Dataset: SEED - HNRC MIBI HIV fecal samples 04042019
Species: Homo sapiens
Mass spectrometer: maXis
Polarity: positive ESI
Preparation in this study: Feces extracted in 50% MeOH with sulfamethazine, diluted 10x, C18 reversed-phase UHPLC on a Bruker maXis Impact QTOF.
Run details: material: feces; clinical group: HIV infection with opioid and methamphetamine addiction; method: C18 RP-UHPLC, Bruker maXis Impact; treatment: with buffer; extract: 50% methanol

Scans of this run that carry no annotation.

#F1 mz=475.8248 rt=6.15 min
mz;int [%]
133.0917;100
89.0636;79
147.0871;60
437.2544;59
393.2261;37
349.1987;36
177.1205;35
305.1702;33
451.2482;31
191.1159;25

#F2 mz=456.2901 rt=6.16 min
mz;int [%]
456.2878;100
147.0866;24
133.0915;24
89.0638;20
393.2272;20
305.1714;12
451.2474;12
437.2565;11
261.1426;10
349.1986;9

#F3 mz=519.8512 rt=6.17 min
mz;int [%]
133.0912;100
89.0636;79
481.2805;53
177.1191;47
147.0862;39
437.2523;39
349.1971;30
393.2242;30
495.2757;26
144.0831;23

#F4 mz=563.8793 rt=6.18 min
mz;int [%]
133.0914;100
89.0632;62
177.1190;49
525.3079;39
481.2802;34
144.0827;27
437.2522;25
147.0860;23
393.2249;22
166.0967;18

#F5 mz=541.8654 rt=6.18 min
mz;int [%]
133.0910;100
89.0634;69
177.1193;47
525.3077;44
481.2807;40
437.2541;30
144.0821;29
147.0860;28
393.2269;23
539.3055;22

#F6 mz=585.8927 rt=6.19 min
mz;int [%]
133.0912;100
89.0630;61
177.1192;46
569.3380;37
525.3089;34
144.0824;28
437.2529;27
481.2842;23
166.0970;22
583.3312;18

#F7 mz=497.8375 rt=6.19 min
mz;int [%]
133.0909;100
89.0632;73
481.2800;52
437.2530;47
177.1189;43
147.0854;40
349.1977;40
393.2272;35
495.2761;31
144.0827;23

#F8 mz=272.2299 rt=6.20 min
mz;int [%]
90.0576;100
95.0883;25
109.1043;12
81.0724;6
85.1037;6
91.0612;5
71.0880;4
96.0909;3
183.1793;2
270.3222;2

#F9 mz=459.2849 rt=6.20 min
mz;int [%]
459.2844;100
343.1979;64
344.2008;17
456.7836;5
456.2819;5
345.2004;2
89.0620;2
139.0755;1
325.1886;1

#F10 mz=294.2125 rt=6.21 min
mz;int [%]
294.2128;100
112.0416;20
266.1876;20
226.2606;12
284.1978;9
267.1932;8
223.1436;7
264.1717;7
260.1702;5

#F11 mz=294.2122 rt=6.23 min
mz;int [%]
294.2113;100
112.0396;25
266.1885;12
267.1894;7
285.2030;5
223.1755;3
268.1850;3
224.1501;2
270.1780;2
241.1503;2

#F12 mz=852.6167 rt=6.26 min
mz;int [%]
581.3962;100
316.1934;56
582.3993;32
310.1761;21
328.1872;14
399.2258;9
537.4059;6
583.4011;6
757.4867;5
493.4157;4
